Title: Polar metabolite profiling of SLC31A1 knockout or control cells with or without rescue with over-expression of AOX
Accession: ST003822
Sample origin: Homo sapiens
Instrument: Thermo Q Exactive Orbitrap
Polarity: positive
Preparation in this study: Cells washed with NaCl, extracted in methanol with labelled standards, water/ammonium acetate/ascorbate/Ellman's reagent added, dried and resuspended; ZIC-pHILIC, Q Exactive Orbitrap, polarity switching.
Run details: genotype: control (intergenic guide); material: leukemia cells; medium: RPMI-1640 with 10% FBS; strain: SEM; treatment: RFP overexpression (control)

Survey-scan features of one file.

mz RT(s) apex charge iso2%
415.084 550 4.8e5 - -
294.082 553 2.8e6 1 -
248.124 553 7.0e5 - -
104.071 556 3.7e6 1 -
302.097 556 1.7e6 1 -
106.050 556 1.0e6 1 -
86.060 556 6.9e5 - -
87.044 556 6.4e5 - -
154.074 557 1.3e6 - -
84.044 559 8.0e6 1 -
148.068 559 6.0e5 - -
355.067 559 5.9e5 1 -
118.086 560 9.1e5 - -
558.164 560 6.0e5 1 -
252.108 560 5.3e5 - -
508.109 560 4.8e5 1 -
148.060 562 1.5e8 1 1
102.055 562 6.9e6 1 -
154.074 562 3.1e6 - -
106.050 562 1.7e6 1 -
131.034 562 5.8e5 - -
130.046 562 5.6e5 - -
144.077 562 5.0e5 - -
76.039 562 4.9e5 - -
540.156 562 4.5e5 1 -
171.149 563 1.3e6 - -
136.064 563 7.5e5 - -
130.045 563 6.5e5 - -
149.058 563 6.5e5 - -
459.073 563 5.2e5 1 -
584.144 564 1.8e6 1 7
148.065 564 8.3e5 - -
130.054 564 5.7e5 - -
216.063 566 1.7e6 - -
419.081 567 1.6e6 1 -
125.000 567 1.6e6 - -
184.063 567 1.6e6 - -
454.118 567 7.0e5 1 -
156.042 569 5.1e5 - -
389.120 569 4.3e5 - -
339.107 570 9.8e5 1 -
184.060 570 7.3e5 - -
367.138 572 2.8e7 1 2
262.050 572 5.8e6 - -
427.104 572 5.6e5 - -
184.073 573 4.5e8 1 1
125.000 573 3.3e6 - -
206.055 573 2.1e6 1 -
185.071 573 1.4e6 - -
83.060 573 1.2e6 1 -
98.984 573 9.1e5 - -
242.126 573 6.2e5 - -
166.026 573 4.7e5 - -
134.045 575 1.2e6 - -
176.103 575 8.5e5 - -
398.080 575 8.3e5 - -
86.096 575 5.7e5 - -
139.055 575 4.7e5 - -
688.129 576 3.9e6 1 10
710.112 576 5.1e5 1 -
691.132 576 4.9e5 - -
184.089 576 4.3e5 - -
505.069 578 3.1e7 1 8
508.072 578 2.8e6 1 8
399.143 578 2.5e6 1 5
159.076 578 8.1e5 - -
477.080 578 5.9e5 1 -
184.087 578 5.2e5 - -
321.092 579 1.7e6 1 -
131.118 579 1.6e6 - -
184.138 579 8.1e5 - -
527.051 579 5.7e5 1 -
83.060 581 1.1e6 - -
84.044 582 1.4e6 - -
173.021 582 5.5e5 - -
203.103 582 4.2e5 - -
136.061 584 4.5e5 - -
250.092 587 4.0e6 1 -
131.118 587 1.6e6 1 -
303.081 587 4.7e5 1 -
114.091 587 4.3e5 - -
230.066 588 5.6e6 1 1
611.097 588 1.1e6 1 6
294.082 588 4.9e5 - -
855.057 590 1.3e6 1 -
247.092 590 5.0e5 1 -
428.035 591 2.6e7 1 2
102.055 591 1.1e6 - -
450.018 591 9.8e5 1 -
136.062 593 1.6e6 1 -
74.096 593 6.7e5 - -
166.071 594 3.9e7 1 1
320.108 594 1.4e6 1 -
120.065 594 7.4e5 - -
245.113 594 5.3e5 1 -
210.061 594 4.7e5 - -
625.111 594 4.6e5 1 -
608.088 596 2.6e6 1 6
204.086 596 8.0e5 1 -
138.055 596 4.3e5 - -
104.107 597 7.0e5 - -
293.098 600 3.7e6 1 2
275.087 603 9.8e5 1 -
83.060 603 9.6e5 - -
360.113 605 9.0e5 1 -
291.082 605 7.1e5 1 -
249.045 606 8.3e5 - -
337.087 608 1.5e7 1 3
359.069 609 5.2e5 1 -
365.068 614 5.9e5 - -
263.124 623 5.8e5 1 -
364.098 629 1.2e6 - -
340.086 635 8.9e5 1 -
342.102 635 8.4e5 1 -
393.102 636 8.3e5 1 -
226.056 640 8.2e5 - -
442.062 640 4.4e5 1 -
231.011 641 6.9e5 - -
365.081 643 1.1e7 1 2
348.055 643 5.8e5 1 -
210.061 644 2.5e6 1 1
508.002 646 3.9e6 1 3
584.087 646 1.2e6 1 5
405.008 649 3.8e6 1 3
422.035 650 3.0e6 1 3
136.062 650 6.5e5 - -
426.990 650 4.8e5 1 -
291.130 655 5.1e5 1 -
364.065 656 5.0e5 - -
470.113 659 5.6e5 1 -
360.113 664 1.3e6 1 8
307.065 664 6.5e5 1 -
305.097 665 1.2e6 1 -
365.068 665 8.7e5 - -
277.103 668 6.3e5 1 -
404.024 672 1.8e6 1 3
347.071 682 2.3e6 1 4
364.098 682 1.6e6 1 -
366.065 688 5.7e5 1 -
307.077 688 5.4e5 1 -
184.108 693 3.7e6 1 1
322.076 693 1.3e6 1 -
319.076 696 1.4e6 1 -
619.162 698 4.9e5 1 11
148.061 699 1.8e6 - -
130.050 699 1.4e6 - -
249.108 699 7.8e5 - -
165.087 699 6.0e5 - -
231.097 699 5.7e5 - -
258.110 699 5.2e5 - -
164.103 702 2.2e6 1 -
201.040 702 8.0e5 1 -
208.093 702 4.6e5 1 -
364.098 704 1.4e6 1 -
484.975 704 8.7e5 1 4
502.002 704 7.8e5 1 -
148.061 705 2.2e6 - -
130.050 705 1.8e6 - -
249.108 705 7.7e5 - -
147.077 705 7.6e5 - -
165.087 705 6.3e5 - -
231.097 705 5.7e5 - -
258.110 705 4.9e5 - -
444.030 707 2.9e6 1 3
378.065 719 5.2e5 1 -
361.039 721 8.8e5 1 -
383.021 721 4.4e5 1 -
483.991 724 5.5e5 1 -
171.149 725 9.6e5 - -
400.088 728 4.2e5 1 -
480.098 730 5.1e5 1 -
171.149 733 9.5e5 - -
402.086 734 5.5e5 1 -
407.042 734 4.2e5 1 -
171.149 740 9.4e5 - -
133.097 750 5.6e5 1 -
366.065 762 8.8e5 1 3
371.021 762 4.7e5 1 -
101.071 773 1.9e6 - -
171.149 784 9.5e5 - -
101.071 796 3.8e6 - -
322.076 801 7.0e6 1 2
344.058 801 4.6e6 1 2
367.133 801 7.2e5 1 3
665.126 801 7.0e5 1 6
304.066 801 6.3e5 1 -
171.149 802 9.6e5 - -
360.032 802 6.6e5 - -
100.087 804 2.2e6 1 -
101.071 805 3.5e6 1 -
155.127 807 9.9e5 - -
155.127 813 1.7e6 - -
130.086 815 5.6e5 1 -
137.104 816 9.0e5 - -
175.119 826 8.2e5 - -
175.119 832 9.7e6 - -
171.149 835 9.1e5 - -
175.119 838 2.8e7 - -
118.086 844 4.8e5 - -
197.101 846 5.1e5 1 -
